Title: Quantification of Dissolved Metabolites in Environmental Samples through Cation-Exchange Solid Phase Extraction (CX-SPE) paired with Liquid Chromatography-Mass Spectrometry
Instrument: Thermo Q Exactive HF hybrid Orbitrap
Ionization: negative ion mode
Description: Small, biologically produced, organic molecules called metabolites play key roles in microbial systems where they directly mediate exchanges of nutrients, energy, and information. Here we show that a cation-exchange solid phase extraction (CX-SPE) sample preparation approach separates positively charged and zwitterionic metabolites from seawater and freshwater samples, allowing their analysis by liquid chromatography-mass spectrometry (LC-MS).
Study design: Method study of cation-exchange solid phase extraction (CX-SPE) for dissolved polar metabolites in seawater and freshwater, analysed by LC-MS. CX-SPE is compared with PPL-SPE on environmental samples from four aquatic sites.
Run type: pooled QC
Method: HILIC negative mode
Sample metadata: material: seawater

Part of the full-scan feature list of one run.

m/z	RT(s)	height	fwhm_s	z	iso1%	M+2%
255.101	846	4.8e4	24	-	-	-
116.034	846	4.4e4	40	-	-	-
183.491	846	4.0e4	15	-	-	-
137.054	846	3.8e4	23	-	-	-
108.032	846	3.7e4	43	-	-	-
114.935	849	1.1e5	7	-	-	-
259.023	849	6.0e4	14	-	-	-
226.995	850	5.6e4	18	-	-	-
66.009	852	3.6e5	11	-	-	-
108.019	852	3.2e5	11	-	-	-
94.040	852	5.9e4	8	-	-	-
97.003	852	4.1e4	9	-	-	-
61.996	853	2.4e5	30	-	-	-
138.978	854	8.8e4	15	-	-	-
137.046	854	6.1e4	11	-	-	-
114.935	855	1.0e5	13	-	-	-
125.899	855	7.9e4	14	-	-	-
147.056	855	3.7e4	72	-	-	-
61.027	856	4.9e4	33	-	-	-
61.004	857	5.0e4	23	-	-	-
241.085	859	4.0e4	61	-	-	-
61.017	860	1.4e5	11	-	-	-
254.699	860	5.2e4	13	-	-	-
180.981	860	4.1e4	12	-	-	-
370.864	863	3.7e4	18	-	-	-
61.001	864	3.4e5	16	-	-	-
61.996	864	2.3e5	3	-	-	-
118.998	866	2.5e5	29	-	-	-
149.009	867	3.5e5	31	-	-	-
150.970	867	1.4e5	12	-	-	-
188.944	867	1.2e5	12	-	-	-
135.019	867	5.1e4	30	-	-	-
189.041	867	3.9e4	11	-	-	-
114.935	869	1.0e5	13	-	-	-
168.981	869	6.5e4	14	-	-	-
125.071	869	4.3e4	67	-	-	-
186.947	870	3.4e5	12	-	-	-
65.997	871	2.2e5	8	-	-	-
166.062	871	9.7e4	13	-	-	-
76.003	871	6.8e4	16	-	-	-
79.029	871	5.7e4	20	-	-	-
76.987	871	5.5e4	6	-	-	-
468.927	871	5.5e4	8	-	-	-
164.065	871	4.7e4	34	-	-	-
219.089	871	3.9e4	46	-	-	-
84.044	871	3.7e4	30	-	-	-
171.983	872	2.5e5	11	-	-	-
69.008	872	1.1e5	9	-	-	-
94.004	872	9.7e4	7	-	-	-
212.132	872	5.1e4	115	-	-	-
79.956	873	3.3e5	13	-	-	-
61.996	873	2.8e5	8	-	-	-
158.975	873	1.2e5	11	-	-	-
302.372	873	4.0e4	11	-	-	-
100.490	874	3.3e5	10	-	-	-
374.953	874	2.4e5	10	1	15	-
95.013	874	2.4e5	10	-	-	-
100.986	874	2.0e5	12	-	-	-
424.963	874	1.8e5	8	-	-	-
434.898	874	6.7e4	14	-	-	-
262.961	875	2.7e5	14	1	13	-
328.934	875	2.1e5	12	-	-	-
312.965	875	1.9e5	8	1	12	-
452.930	875	1.1e5	9	-	-	-
220.976	875	1.1e5	11	-	-	-
368.926	875	9.4e4	15	-	-	-
63.961	875	7.3e4	12	-	-	-
285.965	875	7.2e4	11	-	-	-
168.077	875	4.6e4	76	-	-	-
207.089	875	4.3e4	32	-	-	-
218.105	875	4.2e4	22	-	-	-
446.945	875	4.0e4	7	-	-	-
123.030	875	3.8e4	42	-	-	-
227.444	875	3.7e4	24	-	-	-
156.996	876	1.0e5	13	-	-	-
320.936	877	5.4e4	11	-	-	-
182.009	877	5.1e4	18	-	-	-
125.899	878	7.8e4	32	-	-	-
400.869	880	3.9e4	10	-	-	-
322.899	881	5.5e4	10	-	-	-
362.892	882	3.9e4	8	-	-	-
216.934	883	8.5e4	17	-	-	-
164.035	883	3.7e4	17	-	-	-
61.017	884	1.2e5	6	-	-	-
256.927	884	6.6e4	13	-	-	-
186.988	884	4.5e4	16	-	-	-
289.950	885	4.8e4	22	-	-	-
292.895	885	4.0e4	12	-	-	-
264.900	886	1.1e5	16	-	-	-
204.497	887	1.5e5	16	-	-	-
370.864	887	3.8e4	13	-	-	-
200.965	888	1.3e5	12	-	-	-
287.954	888	1.1e5	22	-	-	-
243.088	888	8.5e4	16	-	-	-
150.962	888	8.2e4	18	-	-	-
198.954	888	7.9e4	30	-	-	-
330.872	888	7.5e4	13	-	-	-
172.071	888	4.0e4	36	-	-	-
173.965	888	3.7e4	8	-	-	-
91.021	889	1.4e5	821	-	-	-
209.976	889	7.3e4	24	-	-	-
224.907	890	2.2e5	15	-	-	-
110.969	890	1.6e5	20	-	-	-
262.954	890	1.5e5	13	-	-	-
252.902	890	5.5e4	12	-	-	-
366.928	890	5.2e4	24	-	-	-
350.870	890	4.7e4	6	-	-	-
204.999	890	4.1e4	13	-	-	-
307.987	890	3.8e4	13	-	-	-
172.970	891	5.2e4	35	-	-	-
190.965	891	5.2e4	9	-	-	-
271.940	891	3.7e4	6	-	-	-
280.986	891	3.6e4	6	-	-	-
300.867	892	7.7e4	10	-	-	-
366.839	892	4.6e4	10	-	-	-
108.045	892	4.1e4	7	-	-	-
229.085	892	3.7e4	14	-	-	-
348.917	893	6.1e4	11	-	-	-
172.063	894	2.0e5	19	-	-	-
166.062	894	9.8e4	14	-	-	-
269.944	894	7.1e4	10	-	-	-
208.938	894	6.1e4	8	-	-	-
380.824	894	5.8e4	8	-	-	-
188.094	894	5.3e4	15	-	-	-
207.089	894	5.1e4	9	-	-	-
187.074	894	4.1e4	8	-	-	-
154.959	894	3.9e4	42	-	-	-
270.940	895	2.2e5	18	-	-	-
260.874	895	1.7e5	11	-	-	-
141.001	895	9.2e4	32	-	-	-
478.791	895	7.3e4	11	-	-	-
199.062	895	7.0e4	4	-	-	-
226.003	895	6.6e4	10	-	-	-
689.090	895	6.3e4	8	-	-	-
402.806	895	5.2e4	5	-	-	-
269.116	895	4.2e4	6	-	-	-
90.009	896	3.2e5	14	-	-	-
98.963	896	3.1e5	5	-	-	-
191.019	896	2.1e5	14	-	-	-
358.842	896	1.1e5	10	-	-	-
115.029	896	9.2e4	4	-	-	-
576.759	896	8.8e4	5	-	-	-
172.051	896	6.6e4	6	-	-	-
204.089	896	6.5e4	4	-	-	-
240.089	896	5.6e4	15	-	-	-
199.074	896	4.4e4	8	-	-	-
61.116	897	2.6e5	11	-	-	-
336.860	897	2.6e5	16	-	-	-
456.809	897	1.3e5	16	-	-	-
232.084	897	4.5e4	22	-	-	-
118.008	897	3.9e4	45	-	-	-
107.986	898	1.6e5	12	-	-	-
95.983	898	6.9e4	7	-	-	-
139.937	898	4.9e4	16	-	-	-
283.629	898	4.8e4	349	-	-	-
96.941	899	2.7e5	5	-	-	-
61.017	899	2.5e5	7	-	-	-
114.935	899	1.3e5	31	-	-	-
181.328	899	1.1e5	15	-	-	-
97.009	899	8.0e4	9	-	-	-
61.027	899	7.9e4	18	-	-	-
157.087	899	7.7e4	13	-	-	-
374.900	899	5.0e4	10	-	-	-
308.049	899	2.3e5	11	-	-	-
528.952	899	1.6e5	10	-	-	-
218.905	899	1.5e5	15	-	-	-
139.969	899	1.0e5	8	-	-	-
81.952	899	8.4e4	11	-	-	-
283.639	899	5.9e4	653	-	-	-
228.070	899	4.2e4	25	-	-	-
148.113	899	4.1e4	43	-	-	-
409.002	900	2.8e5	10	-	-	-
95.951	900	2.2e5	10	-	-	-
89.013	900	1.6e5	13	-	-	-
176.916	900	1.5e5	5	-	-	-
236.938	900	1.4e5	5	-	-	-
120.020	900	1.1e5	18	-	-	-
142.040	900	9.8e4	16	-	-	-
158.072	900	9.7e4	18	-	-	-
155.036	900	8.7e4	6	-	-	-
143.035	900	8.4e4	18	-	-	-
254.895	900	8.1e4	4	-	-	-
185.046	900	8.0e4	13	-	-	-
176.997	900	7.9e4	9	-	-	-
227.442	900	7.5e4	17	-	-	-
804.922	900	7.1e4	9	-	-	-
116.934	900	6.8e4	33	-	-	-
281.249	900	6.8e4	24	-	-	-
230.105	900	6.5e4	30	-	-	-
109.941	900	6.3e4	22	-	-	-
232.884	900	5.1e4	15	-	-	-
410.998	900	4.5e4	6	-	-	-
100.959	900	4.2e4	7	-	-	-
470.898	900	3.9e4	12	-	-	-
195.927	901	3.0e5	6	-	-	-
196.931	901	2.6e5	9	-	-	-
120.937	901	1.9e5	12	-	-	-
96.712	901	1.4e5	5	-	-	-
314.878	901	1.4e5	11	-	-	-
97.207	901	1.3e5	11	-	-	-
684.973	901	1.2e5	12	-	-	-
119.941	901	5.0e4	8	-	-	-
154.965	901	4.3e4	15	-	-	-
103.039	901	3.9e4	6	-	-	-
134.915	902	1.3e5	12	-	-	-
648.902	902	1.2e5	12	-	-	-
210.992	902	1.2e5	11	-	-	-
180.942	902	1.0e5	11	-	-	-
215.997	902	8.4e4	11	-	-	-
721.044	902	7.7e4	8	-	-	-
156.939	902	6.6e4	12	-	-	-
434.827	902	6.3e4	13	-	-	-
120.945	902	4.2e4	7	-	-	-
230.013	902	4.1e4	9	-	-	-
176.933	903	1.0e5	7	-	-	-
175.937	903	8.7e4	8	-	-	-
138.984	903	7.6e4	11	-	-	-
217.909	903	3.7e4	10	-	-	-
252.983	904	1.0e5	8	-	-	-
492.880	904	9.5e4	14	-	-	-
254.912	904	9.1e4	7	-	-	-
180.981	904	7.1e4	13	-	-	-
61.027	904	6.3e4	12	-	-	-
270.940	905	1.2e5	6	-	-	-
218.945	905	9.8e4	13	-	-	-
170.997	905	7.7e4	46	-	-	-
612.830	905	6.9e4	14	-	-	-
330.961	905	4.8e4	5	-	-	-
296.923	905	3.9e4	4	-	-	-
270.926	906	2.9e5	7	-	-	-
191.020	906	2.5e5	12	-	-	-
203.056	906	1.0e5	19	-	-	-
253.915	906	7.3e4	7	-	-	-
576.759	906	6.3e4	7	-	-	-
348.903	906	5.3e4	7	-	-	-
238.892	907	2.4e5	13	-	-	-
478.791	907	7.3e4	5	-	-	-
172.051	907	6.3e4	6	-	-	-
598.741	907	4.1e4	5	-	-	-
170.047	907	4.0e4	11	-	-	-
197.083	907	3.9e4	55	-	-	-
260.874	908	2.0e5	13	-	-	-
500.773	908	4.5e4	6	-	-	-
139.006	909	1.0e5	34	-	-	-
132.867	909	6.5e4	21	-	-	-
380.823	909	5.6e4	13	-	-	-
158.934	910	3.4e5	57	-	-	-
230.997	910	2.1e5	11	-	-	-
184.991	910	1.4e5	10	-	-	-
300.867	910	7.0e4	20	-	-	-
402.806	910	4.8e4	11	-	-	-
262.954	910	4.6e4	8	-	-	-
307.986	910	4.3e4	19	-	-	-
169.098	911	8.0e4	137	-	-	-
190.965	911	7.8e4	11	-	-	-
185.999	911	4.6e4	9	-	-	-
114.994	912	1.1e5	11	-	-	-
125.899	912	9.0e4	37	-	-	-
94.040	912	5.1e4	53	-	-	-
224.907	913	3.0e5	46	-	-	-
210.932	914	5.9e4	41	-	-	-
366.839	914	5.0e4	16	-	-	-
78.958	915	6.9e4	46	-	-	-
264.900	917	1.5e5	51	-	-	-
235.954	917	4.6e4	52	-	-	-
107.986	917	3.8e4	9	-	-	-
330.872	919	9.3e4	44	-	-	-
94.004	919	7.5e4	6	-	-	-
189.041	919	5.2e4	15	-	-	-
436.836	919	4.8e4	13	-	-	-
188.331	919	4.8e4	12	-	-	-
226.109	919	3.8e4	36	-	-	-
346.873	919	3.7e4	19	-	-	-
173.957	920	1.1e5	87	-	-	-
232.925	920	1.1e5	57	-	-	-
134.864	920	5.3e4	9	-	-	-
406.831	920	3.9e4	17	-	-	-
208.935	922	1.4e5	43	-	-	-
114.935	922	8.7e4	4	-	-	-
61.027	922	4.8e4	24	-	-	-
239.141	922	4.4e4	29	-	-	-
195.051	923	7.2e4	62	-	-	-
370.864	923	6.3e4	56	-	-	-
235.122	923	3.9e4	34	-	-	-
108.056	924	1.2e5	128	-	-	-
239.106	924	6.3e4	11	-	-	-
61.003	924	5.4e4	14	-	-	-
218.105	924	4.6e4	56	-	-	-
158.047	925	8.9e4	20	-	-	-
196.063	925	8.4e4	15	-	-	-
205.073	925	7.6e4	7	-	-	-
241.085	925	5.4e4	12	-	-	-
131.044	925	4.2e4	39	-	-	-
267.101	925	4.1e4	116	-	-	-
251.106	925	3.8e4	8	-	-	-
243.993	928	8.9e4	14	-	-	-
156.943	929	3.9e4	58	-	-	-
155.946	929	5.1e4	56	-	-	-
119.035	929	4.0e4	9	-	-	-
174.954	931	7.8e4	59	-	-	-
61.036	931	4.8e4	7	-	-	-
134.072	932	1.1e5	28	-	-	-
117.020	932	5.9e4	6	-	-	-
244.085	932	4.1e4	28	-	-	-
61.996	933	2.2e5	5	-	-	-
61.004	936	3.7e4	11	-	-	-
61.036	937	4.9e4	9	-	-	-
206.047	938	7.7e4	153	-	-	-
61.027	938	4.9e4	21	-	-	-
189.041	939	1.5e5	12	-	-	-
114.935	939	8.4e4	8	-	-	-
61.001	940	3.6e5	11	-	-	-
111.008	940	1.6e5	11	-	-	-
85.028	941	2.9e5	13	1	10	-
220.084	941	4.4e4	91	-	-	-
146.965	941	4.0e4	43	-	-	-
166.965	943	4.8e4	11	-	-	-
61.996	946	2.3e5	18	-	-	-
61.017	946	1.7e5	11	-	-	-
76.003	946	7.2e4	9	-	-	-
61.027	946	5.0e4	10	-	-	-
223.074	946	4.2e4	60	-	-	-
98.024	947	3.0e5	57	-	-	-
139.006	947	9.0e4	14	-	-	-
114.935	947	8.5e4	4	-	-	-
155.036	950	6.6e4	20	-	-	-
170.047	950	4.8e4	24	-	-	-
227.105	950	3.9e4	42	-	-	-
215.998	950	3.7e4	9	-	-	-
253.085	950	3.7e4	13	-	-	-
136.015	950	3.7e4	29	-	-	-
175.025	951	2.2e5	13	-	-	-
195.992	951	1.1e5	10	-	-	-
114.935	951	8.4e4	11	-	-	-
440.862	953	4.0e4	69	-	-	-
190.062	954	4.1e4	23	-	-	-
158.893	957	9.4e4	19	-	-	-
162.893	958	2.2e5	21	-	-	-
242.873	958	5.7e4	21	-	-	-
160.892	959	1.8e5	18	-	-	-
237.872	959	1.1e5	20	-	-	-
61.002	960	1.0e5	14	-	-	-
164.895	960	9.0e4	20	-	-	-
318.849	960	4.8e4	18	-	-	-
156.894	961	1.5e5	21	-	-	-
240.871	962	1.5e5	20	-	-	-
234.872	962	1.0e5	19	-	-	-
238.871	963	1.3e5	21	-	-	-
61.027	963	4.5e4	14	-	-	-
159.893	964	1.5e5	21	-	-	-
161.894	964	1.0e5	19	-	-	-
239.872	964	7.3e4	16	-	-	-
122.967	965	3.4e5	88	-	-	-
236.871	965	6.0e4	21	-	-	-
61.997	966	2.2e5	9	-	-	-
116.982	966	1.3e5	40	-	-	-
61.017	970	1.4e5	10	-	-	-
123.030	975	3.7e4	14	-	-	-
61.026	976	4.2e4	17	-	-	-
125.899	976	7.4e4	46	-	-	-
61.036	976	4.8e4	36	-	-	-
214.081	978	1.4e5	262	1	13	-
134.072	978	1.0e5	58	-	-	-
61.027	978	5.3e4	17	-	-	-
212.132	978	5.3e4	57	-	-	-
99.008	978	3.7e4	57	-	-	-
61.001	979	2.5e5	12	-	-	-
161.009	979	1.7e5	12	-	-	-
242.176	979	4.9e4	12	-	-	-
212.877	979	4.3e4	57	-	-	-
108.032	980	4.1e4	18	-	-	-
230.069	980	3.7e4	54	-	-	-
272.884	981	8.4e4	50	-	-	-
224.094	981	6.0e4	7	-	-	-
136.891	981	4.7e4	30	-	-	-
217.085	981	4.5e4	13	-	-	-
186.067	981	4.0e4	16	-	-	-
244.084	981	3.8e4	31	-	-	-
122.054	981	3.6e4	9	-	-	-
61.996	982	2.4e5	30	-	-	-
134.894	984	1.4e5	78	-	-	-
114.933	984	5.8e4	54	-	-	-
117.928	985	1.5e5	80	-	-	-
98.024	986	3.1e5	25	-	-	-
195.906	987	1.1e5	70	-	-	-
118.926	988	4.9e4	82	-	-	-
196.903	988	4.2e4	17	-	-	-
235.122	988	3.8e4	89	-	-	-
94.004	989	1.3e5	11	-	-	-
141.001	990	7.6e4	112	-	-	-
192.911	990	3.8e4	47	-	-	-
246.100	990	3.7e4	21	-	-	-
192.023	991	5.7e4	91	-	-	-
257.116	992	3.7e4	40	-	-	-
99.925	993	1.0e5	89	-	-	-
114.935	993	9.8e4	112	-	-	-
436.835	993	3.8e4	29	-	-	-
61.010	998	3.9e4	20	-	-	-
212.019	999	4.6e4	9	-	-	-
426.861	999	3.9e4	23	-	-	-
